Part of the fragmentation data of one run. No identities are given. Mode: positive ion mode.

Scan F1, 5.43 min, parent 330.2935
107.070/0.12 123.119/0.12 149.058/0.15 167.033/0.12 186.048/0.16 195.001/0.10 205.009/0.14 211.205/0.06 217.136/0.14 228.241/0.18 233.246/0.10 237.068/0.10 237.209/0.09 252.992/0.16 261.120/0.09 262.256/0.12 264.148/0.11 264.264/0.07 265.272/0.06 267.976/0.06 268.198/0.09 274.252/0.10 277.249/0.07 282.283/0.08 292.261/0.04 293.174/0.09 294.279/1.00 295.000/0.07 295.278/0.13 302.219/0.10 312.296/0.21 314.048/0.12 314.217/0.14 328.149/0.11 328.228/0.12 330.294/0.11

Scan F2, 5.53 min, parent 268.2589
97.065/0.81 139.071/0.70 161.093/0.64 179.107/0.62 185.061/0.87 193.091/1.00 197.161/0.87 209.119/0.66 213.156/0.66 221.113/0.74 231.166/0.30 233.186/0.85 238.255/0.53 250.170/0.89 251.241/0.79 266.151/0.60

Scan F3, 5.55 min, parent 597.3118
123.046/0.29 137.097/0.29 153.091/0.36 168.123/0.33 187.117/0.27 189.997/0.29 211.093/0.23 227.123/0.27 239.058/0.27 265.139/0.26 307.086/0.23 314.094/0.28 339.117/0.25 349.208/0.26 379.231/0.34 383.208/0.27 399.241/0.23 413.213/0.27 427.215/0.27 427.309/0.25 434.225/0.26 440.244/0.32 467.259/0.33 488.055/0.32 493.009/0.30 500.257/0.23 507.244/0.26 514.270/0.26 526.350/0.24 582.349/0.25 591.367/0.24 592.965/0.26 593.324/0.27 594.369/0.30 595.279/0.22 595.353/1.00

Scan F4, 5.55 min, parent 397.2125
127.111/0.25 139.108/0.22 153.091/0.24 164.070/0.29 186.089/0.10 217.118/0.25 221.898/0.19 245.127/0.24 253.024/0.24 253.189/0.25 258.128/0.21 267.107/0.19 268.009/0.27 269.108/0.21 271.129/0.26 273.172/0.17 287.136/0.21 294.255/0.13 295.109/0.25 306.204/0.16 308.720/0.14 311.180/0.26 338.165/0.23 340.673/0.29 341.132/0.18 349.167/0.07 354.210/0.19 378.260/0.16 379.255/0.10 395.192/0.15 395.242/0.17 395.279/0.41 397.218/1.00

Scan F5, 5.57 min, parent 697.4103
111.082/0.44 125.057/0.52 134.040/0.48 136.115/0.54 147.168/0.49 163.984/0.64 175.074/0.41 193.082/0.46 243.147/0.40 248.122/0.40 295.157/0.46 309.925/0.41 314.871/0.40 343.154/0.55 375.131/0.52 377.150/0.44 393.263/0.47 413.310/0.42 429.262/0.59 431.149/0.43 439.195/0.41 454.217/0.57 469.253/0.51 502.713/0.46 507.280/0.43 509.320/1.00 510.306/0.58 510.845/0.48 533.172/0.41 542.157/0.45 549.728/0.40 629.363/0.45 679.429/0.74 695.349/0.45 695.391/0.58 695.403/0.90

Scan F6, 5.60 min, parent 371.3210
86.973/0.06 109.002/0.10 110.977/0.08 138.176/0.09 148.984/0.09 152.909/0.07 190.862/0.10 228.126/0.09 241.102/0.05 253.208/0.07 257.987/0.09 261.110/0.06 263.269/0.08 268.263/1.00 268.726/0.09 269.270/0.24 269.830/0.04 271.087/0.06 271.749/0.05 273.116/0.08 312.935/0.06 319.219/0.07 347.949/0.06 351.167/0.09 357.217/0.06 369.191/0.08 369.306/0.12 369.360/0.10

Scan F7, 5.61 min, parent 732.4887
111.081/0.07 114.104/0.07 123.130/0.08 149.055/0.05 177.053/0.06 189.109/0.07 203.102/0.09 208.122/0.06 217.109/0.06 270.278/0.08 281.121/0.06 282.274/0.07 283.281/0.07 300.292/0.06 305.105/0.08 310.149/0.06 316.332/0.08 317.178/0.06 318.126/0.06 318.299/1.00 319.306/0.30 320.218/0.07 320.304/0.12 343.146/0.07 417.252/0.05 421.238/0.07 429.229/0.06 437.192/0.10 498.136/0.06 499.327/0.07 508.338/0.06 538.313/0.06 544.342/0.07 628.684/0.09 675.413/0.05 729.435/0.06

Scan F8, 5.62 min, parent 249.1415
135.056/0.67 189.087/0.85 207.112/1.00 227.030/0.98 227.069/0.85 233.146/0.83 245.090/0.71 246.954/0.40 247.174/0.87

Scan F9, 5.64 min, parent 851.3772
82.941/0.09 227.192/0.09 244.187/0.12 285.106/0.12 289.170/0.10 327.256/0.12 333.213/0.11 347.143/0.11 395.223/0.10 410.987/0.16 415.969/0.11 435.279/0.14 437.193/1.00 437.247/0.13 437.299/0.10 438.198/0.63 439.197/0.27 463.219/0.10 493.275/0.09 497.168/0.10 512.349/0.10 514.947/0.09 536.283/0.11 569.388/0.10 580.297/0.09 607.339/0.10 610.129/0.10 667.330/0.11 699.364/0.10 709.332/0.11 727.271/0.14 755.422/0.09 786.389/0.09 786.501/0.10 837.568/0.11 849.464/0.13

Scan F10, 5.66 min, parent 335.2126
92.062/0.25 123.047/0.24 135.052/0.22 135.116/0.16 140.924/0.24 146.187/0.26 149.058/0.23 150.065/0.19 153.023/0.19 175.029/0.25 176.938/0.18 179.113/0.23 180.132/0.18 186.051/0.23 192.143/0.25 195.104/0.16 205.112/0.17 222.127/0.19 224.891/0.22 227.093/0.17 242.040/0.20 250.155/0.25 255.166/0.27 258.221/0.17 272.107/0.19 288.145/0.19 291.306/0.21 300.074/0.16 317.107/0.17 317.210/0.16 319.183/0.25 333.163/0.20 333.202/1.00 333.230/0.27

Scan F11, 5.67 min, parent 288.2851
140.094/0.28 140.117/0.49 174.101/0.32 175.050/0.28 195.135/0.29 200.896/0.32 217.195/0.27 223.098/0.39 240.266/0.41 243.172/0.19 252.258/0.28 268.335/0.33 269.203/0.30 269.876/0.16 270.151/0.09 270.284/1.00 271.280/0.47 272.288/0.31

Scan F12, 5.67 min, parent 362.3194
130.995/0.31 164.203/0.21 181.081/0.32 186.823/0.23 197.049/0.25 219.091/0.26 243.100/0.23 249.261/0.20 253.125/0.35 253.179/0.21 275.107/0.22 279.189/0.23 284.142/0.26 293.171/0.38 294.956/0.26 297.264/0.21 307.180/0.24 308.301/0.30 309.277/0.26 326.299/0.48 333.682/0.28 338.187/0.22 342.399/0.20 343.029/0.19 344.317/1.00 345.181/0.34 345.322/0.27 347.251/0.20 358.203/0.26 360.433/0.29

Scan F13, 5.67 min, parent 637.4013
97.022/0.63 104.127/0.84 105.069/0.75 163.111/0.70 173.130/0.70 199.159/0.60 231.115/0.57 269.105/0.65 269.187/0.52 296.157/0.78 304.702/0.56 309.214/0.56 311.149/0.52 329.211/0.57 335.200/0.65 353.177/0.54 363.163/0.60 365.187/0.52 366.150/0.62 367.190/0.73 377.216/0.73 378.055/0.57 385.284/0.75 390.191/0.86 414.108/0.59 419.239/1.00 421.157/0.63 433.301/0.57 471.239/0.70 477.320/0.68 497.253/0.67 567.348/0.60 600.321/0.59 617.343/0.57 635.316/0.60 635.388/0.83

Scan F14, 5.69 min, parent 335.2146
124.995/0.10 128.983/0.19 151.961/0.13 152.017/0.03 169.087/0.16 197.214/0.05 208.835/0.10 227.051/0.19 245.065/0.12 253.110/0.10 267.807/0.12 285.099/0.20 303.206/0.13 309.876/0.11 315.217/0.12 319.312/0.05 320.220/0.09 327.087/0.05 329.157/0.12 333.214/0.12 335.218/1.00

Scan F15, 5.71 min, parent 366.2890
107.049/0.04 127.830/0.31 150.927/0.33 175.092/0.24 189.830/0.23 217.159/0.28 231.139/0.22 243.088/0.33 250.139/0.29 251.961/0.19 253.163/0.17 276.213/0.39 279.122/0.13 287.885/0.17 294.204/0.25 320.722/0.24 321.021/0.39 332.225/0.76 335.714/0.29 347.177/0.28 350.154/0.35 351.261/0.22 356.679/0.36 362.764/0.17 364.050/0.41 364.174/0.33 364.324/0.22 366.294/1.00

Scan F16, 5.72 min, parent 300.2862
82.972/0.30 120.067/0.17 142.139/0.10 163.070/0.30 175.113/0.08 222.052/0.19 237.215/0.14 245.043/0.18 252.265/0.13 257.243/0.17 259.181/0.15 263.202/0.24 264.200/0.14 264.268/0.14 266.161/0.23 271.248/0.19 281.195/0.13 281.221/0.19 282.216/0.18 282.240/0.13 282.278/1.00 283.284/0.23 283.321/0.17 285.099/0.04 293.232/0.12 298.167/0.10

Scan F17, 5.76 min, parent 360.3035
121.024/0.21 132.107/0.26 136.064/0.23 163.067/0.27 175.074/0.17 190.003/0.22 199.072/0.32 201.146/0.15 209.085/0.22 223.089/0.19 223.178/0.27 239.117/0.27 245.234/0.23 247.098/0.29 255.230/1.00 293.205/0.17 302.064/0.28 313.210/0.24 335.065/0.18 341.221/0.15 341.287/0.24 343.237/0.24 345.129/0.21 352.930/0.16 353.383/0.21 355.346/0.25 358.154/0.26 358.245/0.20 358.282/0.24 358.373/0.28

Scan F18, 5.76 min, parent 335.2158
135.026/0.09 169.958/0.09 177.131/0.08 201.011/0.11 219.173/0.12 245.143/0.13 252.297/0.11 257.946/0.06 261.101/0.11 277.220/0.10 283.086/0.04 283.780/0.09 297.305/0.12 315.316/0.08 315.992/0.08 326.724/0.10 333.170/0.22 333.209/0.08 333.297/0.13 333.321/0.11 335.219/1.00

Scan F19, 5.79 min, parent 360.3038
105.069/0.17 114.091/0.25 132.097/0.20 133.999/0.17 139.995/0.19 140.960/0.12 142.940/0.14 150.114/0.14 163.074/0.20 174.135/0.19 174.156/0.07 189.101/0.07 201.154/0.19 220.111/0.14 232.078/0.18 244.063/0.15 249.142/0.18 251.087/0.16 255.238/0.23 256.238/0.17 280.147/0.16 285.143/0.10 295.181/0.17 301.178/0.21 307.257/0.15 307.847/0.09 320.329/0.05 325.217/0.14 326.191/0.10 327.227/0.09 338.916/0.19 341.272/0.09 343.246/0.14 344.257/0.23 345.140/0.18 360.308/1.00

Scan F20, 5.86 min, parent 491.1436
95.087/0.12 105.047/0.11 149.060/0.31 177.051/0.11 193.129/0.09 223.201/0.09 227.141/0.09 245.240/0.10 249.036/0.12 285.062/0.08 310.314/0.10 319.176/0.09 325.095/0.10 327.047/0.10 328.056/0.08 334.096/1.00 334.176/0.11 335.103/0.37 336.118/0.13 338.081/0.10 343.268/0.08 351.175/0.11 354.079/0.10 371.086/0.11 371.355/0.10 382.188/0.08 454.225/0.10 472.349/0.09 473.245/0.08 475.106/0.17 475.278/0.09 476.124/0.08 489.283/0.14 489.317/0.09 489.361/0.10 489.440/0.11

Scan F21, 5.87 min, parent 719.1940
121.096/0.08 138.075/0.12 149.055/0.14 149.135/0.08 161.136/0.08 187.975/0.10 238.990/0.11 240.047/0.10 293.218/0.09 337.102/1.00 338.101/0.28 339.108/0.08 349.874/0.09 359.164/0.10 365.122/0.10 377.247/0.08 389.239/0.12 391.173/0.10 405.265/0.11 407.239/0.17 411.241/0.11 415.502/0.09 431.979/0.09 453.317/0.09 485.341/0.09 498.371/0.08 533.314/0.11 541.328/0.10 573.318/0.08 681.406/0.10 684.391/0.09 700.403/0.10 701.492/0.09 716.379/0.08 717.421/0.15 717.463/0.09

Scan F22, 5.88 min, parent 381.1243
165.091/0.88 193.115/0.33 202.759/0.37 207.066/0.81 220.167/0.26 233.879/0.32 242.108/0.29 245.149/0.41 272.984/0.42 276.197/0.30 281.174/0.43 281.969/0.58 291.999/0.31 293.177/0.41 296.009/0.44 306.107/0.47 311.125/0.61 313.125/0.32 328.196/0.38 331.120/0.37 337.956/0.31 338.095/0.32 338.363/0.25 340.170/0.31 341.195/0.30 341.224/0.42 343.123/1.00 345.821/0.33 346.106/0.29 370.163/0.48 379.243/0.92

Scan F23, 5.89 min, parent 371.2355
83.006/0.19 84.934/0.14 145.101/0.13 146.047/0.23 161.860/0.22 190.170/0.19 229.116/0.21 255.232/1.00 255.270/0.26 261.110/0.14 279.155/0.18 282.089/0.29 295.178/0.19 305.115/0.15 315.284/0.16 323.128/0.25 328.896/0.15 335.327/0.24 341.121/0.21 343.061/0.15 363.739/0.19 369.229/0.16 369.268/0.20

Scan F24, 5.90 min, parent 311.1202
107.051/0.37 107.088/0.38 109.069/0.45 119.083/0.48 123.119/0.30 142.943/0.32 144.936/0.38 176.121/0.42 205.845/0.43 209.045/0.30 245.100/0.37 264.880/0.41 277.210/0.10 280.141/0.37 293.147/0.44 293.212/1.00 294.220/0.61 295.236/0.30 296.290/0.36 309.133/0.27 309.210/0.38

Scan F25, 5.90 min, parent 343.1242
142.890/0.54 163.079/1.00 173.151/0.43 205.124/0.56 211.090/0.40 217.121/0.43 235.126/0.45 246.035/0.61 246.210/0.41 255.233/0.46 258.278/0.30 264.991/0.27 276.121/0.60 303.161/0.28 318.175/0.46 319.176/0.55 326.306/0.30 330.689/0.33 333.282/0.50 335.732/0.71 341.129/0.45 341.199/0.18 341.275/0.10

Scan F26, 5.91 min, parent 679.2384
83.004/0.20 96.904/0.23 125.097/0.21 135.119/0.19 142.940/0.23 151.081/0.27 167.106/0.25 173.128/0.22 225.118/0.23 230.247/0.23 239.156/0.21 248.135/0.21 266.083/0.21 273.123/0.21 277.177/0.20 337.013/0.23 337.111/0.37 343.131/0.29 364.146/0.31 364.256/0.25 365.137/1.00 366.145/0.33 367.244/0.19 379.213/0.26 393.263/0.21 412.231/0.22 443.096/0.23 510.567/0.24 517.317/0.22 519.265/0.19 607.334/0.19 676.169/0.22 676.446/0.24 677.351/0.30 677.393/0.26 677.728/0.24

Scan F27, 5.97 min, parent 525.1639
149.140/0.78 169.087/0.83 194.168/0.79 225.022/0.70 261.117/0.49 279.195/0.67 283.073/0.54 297.250/0.44 316.200/0.64 329.673/1.00 337.090/0.75 342.269/0.64 355.109/0.36 365.230/0.68 369.168/0.49 389.063/0.51 411.108/0.40 411.168/0.86 416.232/0.60 420.258/0.38 428.709/0.59 435.287/0.57 437.062/0.35 455.158/0.64 472.319/0.65 488.992/0.32 495.337/0.84 499.113/0.49 502.365/0.60 507.311/0.51 507.957/0.43 522.362/0.62 523.316/0.43

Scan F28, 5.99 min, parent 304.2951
89.960/0.10 91.053/0.20 146.808/0.08 171.015/0.09 176.900/0.07 187.114/0.08 196.926/0.09 206.036/0.07 207.098/0.09 211.810/0.06 212.234/0.10 222.085/0.08 233.037/0.08 247.241/0.07 255.146/0.12 259.171/0.06 265.178/0.08 271.123/0.04 284.293/0.06 285.290/0.08 286.259/0.07 297.961/0.04 302.174/0.09 304.299/1.00

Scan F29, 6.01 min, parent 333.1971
80.060/0.42 149.059/0.53 151.113/0.15 167.916/0.35 177.168/0.45 192.168/0.43 220.276/0.14 222.183/0.39 223.094/0.45 228.105/0.46 232.087/0.33 245.069/0.52 263.163/0.10 266.093/0.37 271.756/0.44 273.109/0.16 294.190/0.36 297.092/0.41 301.175/0.46 301.233/0.38 310.166/0.41 312.115/0.37 315.196/0.97 330.171/0.31 331.141/0.20 331.189/1.00

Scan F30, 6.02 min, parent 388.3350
109.102/0.12 119.899/0.16 120.101/0.06 120.848/0.07 132.107/0.12 162.909/0.10 164.987/0.15 170.942/0.18 209.171/0.13 210.197/0.14 219.928/0.09 232.930/0.12 257.885/0.09 261.190/0.11 265.168/0.07 268.116/0.11 269.247/1.00 270.251/0.13 279.191/0.28 283.243/0.11 312.083/0.09 325.045/0.11 335.691/0.14 345.162/0.08 349.234/0.11 349.264/0.10 355.203/0.10 357.721/0.12 366.382/0.10 368.136/0.10 368.832/0.13 371.029/0.06 379.872/0.12 381.386/0.07 386.337/0.12

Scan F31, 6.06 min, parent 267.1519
84.968/0.25 131.050/0.26 139.110/0.28 151.149/0.31 163.115/0.34 218.943/0.44 251.203/0.35 257.032/0.25 265.217/0.19 267.154/1.00

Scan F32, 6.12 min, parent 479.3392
106.071/0.34 141.090/0.32 143.083/0.20 151.059/0.45 165.166/0.26 205.126/0.29 238.953/0.37 263.147/0.25 273.159/0.23 279.159/0.48 281.248/0.33 283.264/0.27 284.266/0.26 285.274/0.30 296.290/0.32 297.199/0.29 308.235/0.45 321.199/0.27 321.224/0.25 334.217/0.26 347.073/0.30 363.174/0.44 365.140/1.00 367.206/0.37 368.316/0.28 378.229/0.33 395.271/0.32 419.251/0.37 441.317/0.23 445.323/0.37 445.504/0.15 459.313/0.19 476.388/0.56 477.211/0.12 477.257/0.45 477.393/0.67

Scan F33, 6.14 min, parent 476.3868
147.084/0.28 195.104/0.41 235.126/0.46 237.154/0.36 240.016/0.28 249.746/0.34 251.261/0.39 262.954/0.40 266.025/0.46 282.866/0.41 283.261/1.00 284.273/0.48 285.261/0.33 290.197/0.38 293.209/0.29 299.231/0.33 320.284/0.36 321.130/0.46 351.111/0.41 363.258/0.52 365.146/0.29 366.135/0.34 367.202/0.39 367.229/0.35 387.154/0.31 392.187/0.39 405.166/0.45 413.347/0.34 423.165/0.37 428.179/0.28 433.214/0.60 439.309/0.52 461.260/0.35 472.692/0.40 473.229/0.34 473.287/0.35

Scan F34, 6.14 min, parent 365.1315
109.841/1.00 123.029/0.51 130.052/0.60 138.998/0.72 163.074/0.65 173.159/0.44 191.042/0.41 201.088/0.57 221.122/0.85 226.958/0.60 231.860/0.51 266.142/0.47 297.213/0.47 301.145/0.51 301.221/0.47 303.772/0.62 305.210/0.35 323.795/0.09 341.163/0.34 347.174/0.75 347.215/0.40 363.210/0.96 363.255/0.68

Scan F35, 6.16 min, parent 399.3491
95.091/0.07 99.046/0.07 107.084/0.04 130.995/0.05 137.169/0.05 139.071/0.05 170.111/0.05 195.076/0.05 207.941/0.06 209.105/0.05 213.968/0.07 227.060/0.06 239.132/0.05 242.086/0.05 276.151/0.05 281.244/0.06 296.054/0.05 296.296/1.00 296.342/0.05 297.300/0.12 299.719/0.07 333.137/0.07 344.789/0.07 347.221/0.07 351.156/0.06 355.207/0.05 357.147/0.11 358.149/0.05 358.863/0.05 379.322/0.06 383.247/0.05 387.212/0.05 394.167/0.05 397.216/0.06 397.363/0.06 399.355/0.28

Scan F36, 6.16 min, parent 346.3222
115.073/0.53 147.040/0.56 162.859/0.29 163.070/0.48 164.081/0.65 167.072/0.43 179.065/0.63 233.074/0.34 234.208/0.56 235.166/0.43 240.763/0.15 243.243/0.42 245.970/0.59 263.192/0.48 289.184/0.43 292.268/0.24 301.210/0.32 303.163/0.48 305.178/0.49 306.159/0.44 310.293/0.47 327.256/0.42 328.225/0.37 328.328/0.68 329.323/0.62 337.174/0.54 343.309/0.24 344.050/0.38 344.320/1.00 344.354/0.39

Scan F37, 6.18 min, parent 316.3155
76.007/0.06 98.978/0.17 105.034/0.19 139.111/0.10 149.059/0.14 149.079/0.25 156.071/0.16 164.936/0.15 181.156/0.19 221.226/0.19 254.286/0.20 260.133/0.24 262.179/0.20 264.819/0.06 269.301/0.16 272.068/0.24 274.074/0.04 279.235/0.06 281.251/0.16 281.303/0.16 291.170/0.09 295.883/0.09 297.175/0.17 297.975/0.16 298.250/0.12 298.313/1.00 298.373/0.14 298.725/0.09 298.810/0.28 299.216/0.05 299.314/0.20 300.329/0.22 308.273/0.15 314.246/0.19 314.274/0.16

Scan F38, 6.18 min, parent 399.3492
137.060/0.18 143.068/0.17 150.114/0.21 176.073/0.18 184.034/0.23 193.135/0.24 204.864/0.18 259.828/0.15 262.705/0.15 284.323/0.08 294.190/0.17 294.675/0.15 296.294/1.00 296.773/0.10 297.307/0.27 298.294/0.11 300.153/0.16 315.072/0.10 316.140/0.17 343.157/0.15 353.158/0.22 354.109/0.13 357.149/0.24 358.146/0.20 369.195/0.20 375.158/0.13 377.177/0.12 379.310/0.12 390.202/0.20 397.220/0.15

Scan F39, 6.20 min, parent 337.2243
108.998/0.44 125.095/0.70 135.079/0.68 176.972/0.70 179.102/0.17 208.136/0.56 241.192/0.59 245.754/0.51 255.178/0.48 262.753/0.56 281.211/0.29 290.149/0.59 297.219/0.33 304.299/0.63 306.135/0.84 310.921/0.83 319.237/0.79 325.192/0.76 335.145/0.17 335.213/1.00

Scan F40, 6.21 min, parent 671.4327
122.101/0.16 151.076/0.16 159.114/0.15 163.116/0.18 165.084/0.19 189.107/0.15 213.128/0.15 337.106/0.14 343.131/0.15 345.214/0.14 354.240/0.26 357.148/1.00 358.153/0.42 361.155/0.15 365.144/0.16 385.186/0.15 423.332/0.15 435.279/0.15 447.248/0.20 463.185/0.17 487.334/0.15 498.269/0.21 509.299/0.24 515.272/0.18 524.188/0.14 529.323/0.16 556.365/0.16 589.307/0.18 592.384/0.16 616.719/0.15 628.329/0.15 653.390/0.21 661.407/0.14 668.268/0.17 669.298/0.16 669.372/0.37

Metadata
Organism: Homo sapiens
Instrument: maXis
Study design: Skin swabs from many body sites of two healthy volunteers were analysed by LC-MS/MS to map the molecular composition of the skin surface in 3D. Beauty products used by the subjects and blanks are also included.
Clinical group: healthy
Material: skin swab
Method: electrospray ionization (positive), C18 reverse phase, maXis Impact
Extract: ethanol-water (1:1)
Study: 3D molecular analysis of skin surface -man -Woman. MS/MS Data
